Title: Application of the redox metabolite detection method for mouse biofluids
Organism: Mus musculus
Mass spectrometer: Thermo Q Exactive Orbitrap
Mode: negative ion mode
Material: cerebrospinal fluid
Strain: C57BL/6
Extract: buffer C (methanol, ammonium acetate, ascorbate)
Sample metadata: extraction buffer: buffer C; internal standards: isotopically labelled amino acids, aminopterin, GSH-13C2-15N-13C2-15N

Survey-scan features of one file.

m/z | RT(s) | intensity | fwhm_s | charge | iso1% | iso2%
97.029 | 221 | 1.9e4 | 18 | - | - | -
234.150 | 221 | 1.7e4 | 6 | - | - | -
185.009 | 222 | 6.7e4 | 20 | - | - | -
236.174 | 224 | 1.9e4 | 10 | - | - | -
284.089 | 224 | 1.7e4 | 15 | - | - | -
111.020 | 225 | 1.2e5 | 35 | - | - | -
267.144 | 225 | 2.3e4 | 15 | - | - | -
400.868 | 225 | 2.3e4 | 8 | - | - | -
232.925 | 225 | 2.3e4 | 11 | - | - | -
252.073 | 225 | 2.1e4 | 12 | - | - | -
275.169 | 225 | 2.1e4 | 6 | - | - | -
381.232 | 225 | 2.0e4 | 9 | - | - | -
163.076 | 225 | 2.0e4 | 11 | - | - | -
133.014 | 225 | 2.0e4 | 41 | - | - | -
327.191 | 225 | 1.9e4 | 4 | - | - | -
213.143 | 227 | 2.1e4 | 29 | - | - | -
166.066 | 227 | 1.9e4 | 11 | - | - | -
223.076 | 227 | 1.9e4 | 18 | - | - | -
130.087 | 227 | 1.8e4 | 11 | - | - | -
185.118 | 228 | 3.6e4 | 190 | - | - | -
149.061 | 228 | 2.4e4 | 27 | - | - | -
116.035 | 228 | 1.9e4 | 44 | - | - | -
173.046 | 228 | 1.8e4 | 9 | - | - | -
96.977 | 230 | 1.1e5 | 9 | - | - | -
145.014 | 230 | 1.0e5 | 20 | - | - | -
245.030 | 230 | 7.6e4 | 17 | - | - | -
154.087 | 230 | 5.7e4 | 118 | - | - | -
127.004 | 230 | 5.1e4 | 27 | - | - | -
283.256 | 230 | 3.4e4 | 23 | - | - | -
94.030 | 230 | 1.8e4 | 8 | - | - | -
465.305 | 231 | 2.3e4 | 9 | - | - | -
173.118 | 231 | 2.1e4 | 18 | - | - | -
131.024 | 231 | 1.8e4 | 14 | - | - | -
307.264 | 231 | 1.7e4 | 5 | - | - | -
97.030 | 231 | 1.7e4 | 17 | - | - | -
93.019 | 233 | 4.0e4 | 18 | - | - | -
257.981 | 233 | 3.0e4 | 9 | - | - | -
112.012 | 233 | 2.7e4 | 11 | - | - | -
128.997 | 233 | 2.1e4 | 6 | - | - | -
125.036 | 233 | 1.9e4 | 20 | - | - | -
